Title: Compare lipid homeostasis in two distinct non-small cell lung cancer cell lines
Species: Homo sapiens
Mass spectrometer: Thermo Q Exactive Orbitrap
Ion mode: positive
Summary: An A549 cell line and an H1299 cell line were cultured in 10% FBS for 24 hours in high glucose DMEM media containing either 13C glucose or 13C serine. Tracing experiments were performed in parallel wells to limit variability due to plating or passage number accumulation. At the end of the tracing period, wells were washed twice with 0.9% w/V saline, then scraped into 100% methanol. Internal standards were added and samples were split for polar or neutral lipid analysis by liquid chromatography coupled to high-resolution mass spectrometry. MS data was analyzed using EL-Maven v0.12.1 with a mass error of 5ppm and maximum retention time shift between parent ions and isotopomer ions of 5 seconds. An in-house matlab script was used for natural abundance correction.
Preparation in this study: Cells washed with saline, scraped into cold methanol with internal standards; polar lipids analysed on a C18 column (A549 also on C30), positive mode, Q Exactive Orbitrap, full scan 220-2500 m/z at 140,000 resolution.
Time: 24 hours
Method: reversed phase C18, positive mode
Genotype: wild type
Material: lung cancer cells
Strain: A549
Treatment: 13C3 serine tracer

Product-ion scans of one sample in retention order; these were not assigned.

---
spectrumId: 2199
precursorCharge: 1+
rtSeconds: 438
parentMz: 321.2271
msms:
  77.113: 40
  95.085: 51
  98.984: 44
  149.023: 100
  225.870: 38
  243.105: 40

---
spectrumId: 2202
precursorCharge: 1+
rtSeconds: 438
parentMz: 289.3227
msms:
  56.050: 4
  81.070: 2
  95.085: 3
  137.008: 4
  153.003: 27
  155.019: 23
  171.014: 100
  221.102: 3
  223.118: 5
  239.112: 13
  259.312: 7
  271.312: 6
  289.322: 40

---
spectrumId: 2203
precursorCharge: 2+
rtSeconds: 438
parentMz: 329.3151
msms:
  53.232: 4
  55.226: 5
  63.634: 4
  65.861: 5
  98.984: 76
  116.789: 5
  120.001: 5
  129.018: 5
  156.685: 5
  160.416: 5
  164.920: 11
  174.992: 6
  177.503: 6
  181.044: 5
  198.232: 5
  256.413: 5
  329.315: 100
  336.502: 5

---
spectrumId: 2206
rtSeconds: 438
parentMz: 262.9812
msms:
  229.586: 67
  230.083: 79
  245.263: 91
  251.821: 84
  262.980: 100

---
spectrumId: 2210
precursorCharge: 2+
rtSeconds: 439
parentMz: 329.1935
msms:
  55.964: 5
  56.467: 5
  58.093: 5
  61.107: 5
  66.999: 5
  68.141: 5
  75.775: 4
  98.984: 100
  121.851: 5
  123.041: 12
  137.057: 6
  164.919: 12
  169.569: 6
  173.289: 5
  183.063: 7
  329.193: 20

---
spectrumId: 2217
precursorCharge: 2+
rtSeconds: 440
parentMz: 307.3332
msms:
  56.050: 7
  64.977: 5
  71.049: 4
  81.070: 11
  93.070: 7
  95.085: 8
  107.085: 4
  109.101: 7
  120.780: 4
  123.117: 10
  137.132: 9
  153.004: 4
  155.019: 6
  164.920: 57
  171.014: 17
  174.744: 4
  239.112: 6
  259.313: 20
  263.237: 7
  271.311: 14
  289.252: 10
  289.322: 100

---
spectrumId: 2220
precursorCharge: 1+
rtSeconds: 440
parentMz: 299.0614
msms:
  57.070: 4
  73.047: 6
  91.057: 14
  91.998: 6
  164.920: 7
  222.221: 5
  267.018: 10
  268.995: 17
  283.050: 59
  285.028: 100
  299.060: 29

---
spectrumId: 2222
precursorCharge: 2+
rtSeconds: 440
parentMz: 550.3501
msms:
  60.081: 2
  86.096: 7
  124.999: 3
  184.073: 100

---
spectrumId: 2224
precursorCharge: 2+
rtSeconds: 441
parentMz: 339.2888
msms:
  53.838: 41
  55.054: 46
  57.070: 62
  60.375: 36
  63.977: 31
  69.070: 43
  70.316: 34
  81.070: 43
  83.085: 65
  95.085: 47
  97.101: 37
  103.416: 39
  121.159: 37
  136.486: 38
  170.596: 38
  179.552: 40
  252.087: 42
  339.289: 100
  356.263: 52

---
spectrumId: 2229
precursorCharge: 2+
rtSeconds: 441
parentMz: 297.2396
msms:
  73.047: 2
  91.057: 3
  225.042: 2
  266.998: 3
  281.050: 9
  283.030: 18
  297.240: 3
  299.061: 100

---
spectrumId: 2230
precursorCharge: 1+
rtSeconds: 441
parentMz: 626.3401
msms:
  104.101: 12
  104.107: 90
  123.849: 12
  124.849: 10
  146.982: 26
  152.089: 10
  206.795: 11
  267.264: 11
  283.938: 12
  368.417: 12
  463.216: 30
  485.264: 100
  544.337: 29

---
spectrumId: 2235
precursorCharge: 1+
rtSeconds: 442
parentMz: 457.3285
msms:
  55.958: 3
  68.953: 5
  106.027: 4
  155.019: 8
  156.891: 4
  171.013: 21
  272.702: 5
  447.071: 6
  457.328: 100

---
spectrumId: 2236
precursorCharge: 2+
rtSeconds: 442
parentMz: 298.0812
msms:
  91.057: 3
  267.998: 3
  282.051: 10
  283.030: 2
  284.030: 17
  300.062: 100

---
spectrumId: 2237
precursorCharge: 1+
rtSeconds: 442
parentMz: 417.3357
msms:
  54.943: 31
  69.070: 48
  71.086: 39
  81.070: 63
  83.085: 52
  95.085: 96
  95.960: 38
  105.070: 40
  107.085: 41
  109.101: 47
  121.100: 39
  159.117: 60
  339.304: 46
  353.320: 88
  357.314: 60
  381.315: 53
  399.325: 100
  413.430: 36
  417.331: 71

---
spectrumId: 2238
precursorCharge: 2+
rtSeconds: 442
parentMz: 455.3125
msms:
  51.634: 3
  58.571: 3
  78.393: 3
  109.473: 4
  120.657: 4
  146.413: 4
  234.064: 4
  455.312: 100

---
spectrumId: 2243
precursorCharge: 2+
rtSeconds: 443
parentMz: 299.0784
msms:
  73.047: 3
  91.057: 2
  268.997: 4
  283.048: 11
  285.027: 20
  301.059: 100

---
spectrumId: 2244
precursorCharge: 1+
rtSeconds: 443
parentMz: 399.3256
msms:
  57.070: 41
  69.070: 32
  69.965: 29
  71.085: 86
  75.044: 34
  81.070: 47
  85.101: 41
  95.085: 45
  97.064: 33
  111.044: 42
  131.858: 35
  159.117: 48
  185.194: 39
  296.294: 100
  353.319: 87
  381.314: 65

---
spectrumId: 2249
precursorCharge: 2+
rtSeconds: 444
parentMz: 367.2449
msms:
  53.888: 15
  59.191: 17
  60.201: 18
  60.876: 15
  69.432: 17
  70.922: 21
  76.351: 16
  76.953: 17
  79.147: 18
  85.834: 15
  96.598: 19
  99.984: 16
  125.267: 18
  185.043: 37
  187.046: 22
  203.054: 44
  205.056: 77
  214.986: 88
  248.990: 25
  367.246: 100

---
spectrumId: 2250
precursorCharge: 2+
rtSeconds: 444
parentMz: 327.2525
msms:
  53.404: 3
  57.070: 100
  67.054: 7
  71.598: 4
  74.202: 3
  77.005: 12
  77.502: 4
  89.059: 4
  92.768: 3
  95.016: 32
  98.984: 61
  100.596: 4
  103.183: 3
  109.101: 15
  110.282: 4
  111.328: 4
  118.248: 4
  127.112: 42
  174.992: 10
  192.912: 4
  223.113: 4
  281.639: 4

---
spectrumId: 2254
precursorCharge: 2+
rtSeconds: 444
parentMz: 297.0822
msms:
  73.047: 3
  91.057: 3
  225.042: 2
  266.998: 3
  281.050: 10
  283.030: 20
  299.061: 100

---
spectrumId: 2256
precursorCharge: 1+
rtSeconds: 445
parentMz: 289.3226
msms:
  137.008: 5
  153.003: 23
  155.019: 21
  171.014: 100
  221.102: 4
  223.117: 5
  239.112: 15
  259.311: 4
  271.312: 4
  289.322: 24

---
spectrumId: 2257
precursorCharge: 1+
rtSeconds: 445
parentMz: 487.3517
msms:
  53.898: 4
  62.060: 14
  315.338: 16
  346.332: 100
  487.352: 10

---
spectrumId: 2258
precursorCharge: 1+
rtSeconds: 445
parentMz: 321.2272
msms:
  51.920: 41
  80.947: 93
  85.075: 61
  98.984: 100
  272.892: 61
  312.796: 67
  321.231: 56

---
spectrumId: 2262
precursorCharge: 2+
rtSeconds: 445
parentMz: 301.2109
msms:
  62.889: 2
  64.284: 2
  67.405: 2
  73.915: 2
  76.102: 2
  91.999: 3
  99.984: 3
  128.932: 2
  183.822: 3
  214.861: 3
  215.806: 3
  255.146: 3
  287.028: 3
  301.211: 100
  303.057: 11

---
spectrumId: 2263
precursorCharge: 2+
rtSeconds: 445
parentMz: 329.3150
msms:
  53.634: 6
  92.399: 8
  98.984: 100
  105.070: 17
  111.504: 7
  123.042: 8
  154.305: 9
  164.920: 11
  174.368: 7
  185.584: 8
  197.078: 13
  220.283: 8
  255.119: 14
  329.315: 98

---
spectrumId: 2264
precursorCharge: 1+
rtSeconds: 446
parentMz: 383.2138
msms:
  57.070: 4
  62.982: 6
  71.085: 3
  81.070: 5
  95.085: 3
  104.992: 31
  106.080: 2
  155.144: 2
  164.920: 4
  301.211: 100
  356.122: 3

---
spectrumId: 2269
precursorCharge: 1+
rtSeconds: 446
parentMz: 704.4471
msms:
  86.096: 30
  105.893: 8
  133.136: 9
  137.860: 9
  146.982: 32
  184.072: 13
  214.880: 10
  269.756: 9
  347.208: 10
  489.353: 70
  521.380: 100
  523.433: 11
  582.188: 11
  645.367: 28

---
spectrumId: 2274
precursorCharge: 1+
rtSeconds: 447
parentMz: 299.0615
msms:
  55.969: 4
  73.047: 10
  91.057: 8
  109.102: 8
  267.019: 8
  267.082: 5
  268.995: 13
  283.048: 53
  285.027: 100
  299.061: 29

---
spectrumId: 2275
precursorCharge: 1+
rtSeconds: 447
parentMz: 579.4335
msms:
  184.073: 3
  301.211: 100
  485.573: 2

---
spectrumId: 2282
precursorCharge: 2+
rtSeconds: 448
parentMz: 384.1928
msms:
  51.452: 3
  52.204: 3
  60.235: 3
  62.982: 4
  65.873: 4
  96.553: 4
  104.992: 25
  105.996: 4
  116.669: 5
  198.573: 4
  199.292: 4
  272.067: 8
  301.210: 12
  302.214: 100
  384.192: 11
  394.943: 4

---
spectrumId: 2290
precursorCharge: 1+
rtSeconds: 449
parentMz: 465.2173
msms:
  104.992: 47
  128.954: 5
  129.031: 5
  173.930: 4
  186.995: 4
  187.181: 4
  199.771: 4
  301.211: 100
  317.740: 4
  378.196: 4

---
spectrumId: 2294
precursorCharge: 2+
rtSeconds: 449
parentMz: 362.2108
msms:
  57.070: 5
  71.085: 5
  105.033: 10
  204.080: 7
  222.092: 2
  232.075: 100
  250.086: 32

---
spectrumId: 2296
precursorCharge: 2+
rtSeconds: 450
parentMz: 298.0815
msms:
  267.999: 4
  282.051: 10
  284.030: 21
  300.062: 100

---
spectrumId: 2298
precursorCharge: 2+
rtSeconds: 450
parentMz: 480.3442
msms:
  57.034: 4
  62.060: 11
  69.033: 5
  69.070: 7
  79.084: 4
  81.070: 6
  83.085: 6
  86.096: 30
  95.086: 5
  97.101: 6
  104.107: 54
  109.101: 4
  121.101: 4
  124.999: 10
  172.830: 4
  181.026: 15
  184.073: 27
  240.099: 15
  308.294: 12
  339.288: 100
  396.750: 4
  480.345: 59

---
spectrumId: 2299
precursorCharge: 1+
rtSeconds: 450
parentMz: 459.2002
msms:
  104.992: 100
  116.062: 10
  149.867: 14
  152.961: 11
  301.210: 91
  401.222: 13
  459.197: 17

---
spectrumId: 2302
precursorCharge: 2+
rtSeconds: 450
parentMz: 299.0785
msms:
  91.057: 3
  164.920: 2
  227.040: 2
  268.995: 4
  283.049: 10
  285.027: 21
  301.059: 100

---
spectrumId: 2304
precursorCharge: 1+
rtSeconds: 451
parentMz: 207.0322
msms:
  60.056: 100
  81.070: 32
  82.985: 31
  109.101: 42
  151.027: 41
  195.166: 31
  207.032: 61

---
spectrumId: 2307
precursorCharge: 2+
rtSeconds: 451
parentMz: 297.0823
msms:
  73.047: 2
  91.057: 3
  225.043: 2
  266.999: 4
  281.050: 10
  283.030: 19
  299.061: 100

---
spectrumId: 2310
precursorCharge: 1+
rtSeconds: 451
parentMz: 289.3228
msms:
  137.008: 4
  153.003: 26
  155.019: 23
  171.014: 100
  221.102: 4
  223.117: 5
  239.112: 14
  259.311: 3
  289.322: 14

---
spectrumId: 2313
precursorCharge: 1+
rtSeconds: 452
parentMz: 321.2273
msms:
  78.946: 68
  91.998: 73
  98.984: 100
  123.981: 75
  260.285: 75
  312.964: 79

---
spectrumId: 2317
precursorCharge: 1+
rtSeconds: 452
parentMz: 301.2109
msms:
  248.237: 2
  259.964: 2
  301.211: 100

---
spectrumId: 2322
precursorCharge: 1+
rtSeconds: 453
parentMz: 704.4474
msms:
  54.058: 15
  86.096: 40
  89.032: 17
  146.981: 33
  171.984: 18
  184.074: 32
  214.938: 21
  216.933: 18
  303.011: 19
  390.035: 22
  489.358: 100
  521.378: 53

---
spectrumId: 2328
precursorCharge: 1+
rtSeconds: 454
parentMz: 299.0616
msms:
  57.070: 7
  58.961: 4
  73.047: 10
  91.057: 9
  227.040: 9
  244.898: 6
  267.018: 9
  268.995: 17
  283.050: 44
  285.028: 100
  299.063: 35

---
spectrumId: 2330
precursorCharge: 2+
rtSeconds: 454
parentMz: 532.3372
msms:
  54.689: 5
  66.853: 5
  72.117: 6
  77.420: 5
  81.409: 6
  81.437: 6
  86.096: 14
  104.107: 100
  106.765: 6
  128.425: 7
  146.982: 24
  148.495: 7
  148.764: 7
  153.002: 6
  154.727: 6
  173.926: 6
  327.285: 14
  473.262: 89
  532.336: 8

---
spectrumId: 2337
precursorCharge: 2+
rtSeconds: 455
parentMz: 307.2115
msms:
  56.609: 5
  60.440: 5
  61.513: 5
  67.436: 4
  71.377: 5
  72.888: 5
  80.977: 5
  82.839: 5
  83.085: 5
  83.272: 5
  88.960: 5
  95.085: 6
  136.727: 7
  153.003: 8
  164.920: 100
  171.014: 27
  223.116: 8
  239.112: 12
  259.312: 10
  272.111: 5
  289.322: 79
  328.307: 6

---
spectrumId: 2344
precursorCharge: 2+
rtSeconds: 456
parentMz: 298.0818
msms:
  267.998: 3
  282.051: 10
  284.030: 19
  300.062: 100

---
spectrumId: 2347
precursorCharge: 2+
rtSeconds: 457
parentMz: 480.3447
msms:
  56.022: 4
  60.081: 6
  62.473: 4
  69.033: 5
  86.096: 51
  101.991: 5
  104.107: 100
  125.000: 21
  181.026: 23
  182.992: 6
  184.073: 37
  200.344: 6
  240.099: 16
  305.098: 5
  339.290: 10
  480.343: 83

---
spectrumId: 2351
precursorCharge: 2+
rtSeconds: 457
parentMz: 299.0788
msms:
  268.996: 2
  283.048: 10
  285.028: 17
  301.059: 100

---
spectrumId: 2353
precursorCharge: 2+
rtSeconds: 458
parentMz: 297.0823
msms:
  73.047: 2
  91.057: 4
  225.043: 2
  266.999: 4
  281.050: 10
  283.030: 19
  299.061: 100

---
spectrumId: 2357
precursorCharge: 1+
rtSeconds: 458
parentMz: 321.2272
msms:
  56.007: 39
  80.948: 56
  98.984: 100
  109.101: 47
  173.954: 42

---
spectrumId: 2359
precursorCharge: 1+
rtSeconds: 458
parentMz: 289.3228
msms:
  137.008: 2
  153.003: 23
  155.019: 20
  171.014: 100
  221.102: 2
  223.117: 6
  239.113: 15
  259.312: 4
  271.311: 2
  289.323: 20

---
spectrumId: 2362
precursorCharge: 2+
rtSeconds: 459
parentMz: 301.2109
msms:
  78.956: 15
  89.053: 16
  91.992: 15
  132.568: 17
  134.486: 17
  157.102: 17
  164.922: 24
  181.525: 16
  213.680: 17
  244.967: 17
  281.935: 19
  301.210: 100
  303.057: 85

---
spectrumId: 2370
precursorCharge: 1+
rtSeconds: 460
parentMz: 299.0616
msms:
  73.047: 6
  78.098: 5
  91.057: 8
  130.948: 5
  143.825: 6
  164.920: 6
  267.015: 9
  268.996: 17
  283.048: 43
  285.027: 100
  299.061: 28

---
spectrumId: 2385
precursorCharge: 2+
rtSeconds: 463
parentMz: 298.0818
msms:
  91.057: 3
  267.999: 3
  282.051: 9
  284.030: 18
  300.062: 100

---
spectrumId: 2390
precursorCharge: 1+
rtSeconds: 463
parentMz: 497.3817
msms:
  114.138: 81
  118.990: 95
  131.858: 91
  473.992: 100

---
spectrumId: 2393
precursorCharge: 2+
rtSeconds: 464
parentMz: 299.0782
msms:
  91.057: 2
  268.995: 4
  283.048: 9
  285.027: 20
  301.058: 100

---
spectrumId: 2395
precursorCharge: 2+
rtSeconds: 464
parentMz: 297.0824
msms:
  73.047: 2
  91.057: 3
  225.042: 3
  266.998: 3
  281.050: 9
  283.030: 19
  299.061: 100

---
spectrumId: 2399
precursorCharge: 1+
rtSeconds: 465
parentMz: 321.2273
msms:
  91.998: 62
  98.984: 100
  209.868: 44
  210.774: 44

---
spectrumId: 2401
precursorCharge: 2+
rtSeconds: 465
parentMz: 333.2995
msms:
  57.070: 28
  58.065: 5
  58.729: 5
  65.678: 5
  71.085: 36
  71.156: 5
  76.001: 5
  84.205: 5
  85.101: 20
  86.727: 6
  89.059: 100
  91.054: 14
  92.057: 6
  125.474: 5
  129.728: 5
  133.086: 16
  151.096: 11
  157.661: 5
  173.011: 16
  217.918: 5
  241.270: 7
  298.861: 8

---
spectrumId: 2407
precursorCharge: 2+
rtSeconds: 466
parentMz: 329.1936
msms:
  60.462: 5
  73.134: 6
  77.562: 7
  79.363: 5
  83.742: 7
  91.998: 8
  98.984: 100
  103.244: 6
  103.276: 7
  118.920: 5
  123.042: 13
  129.018: 9
  129.110: 7
  129.602: 6
  137.057: 7
  146.172: 6
  147.189: 6
  164.920: 12
  183.063: 9
  204.153: 7
  209.235: 7
  255.119: 20

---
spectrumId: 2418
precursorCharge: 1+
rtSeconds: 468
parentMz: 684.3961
msms:
  66.882: 5
  165.166: 7
  189.046: 6
  385.276: 7
  569.400: 100

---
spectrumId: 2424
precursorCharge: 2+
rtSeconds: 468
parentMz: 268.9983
msms:
  62.982: 5
  95.085: 2
  104.992: 100
  186.995: 7
  287.007: 3

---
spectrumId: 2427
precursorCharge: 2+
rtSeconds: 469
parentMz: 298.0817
msms:
  91.057: 2
  226.042: 3
  267.998: 4
  282.051: 9
  284.030: 19
  300.062: 100
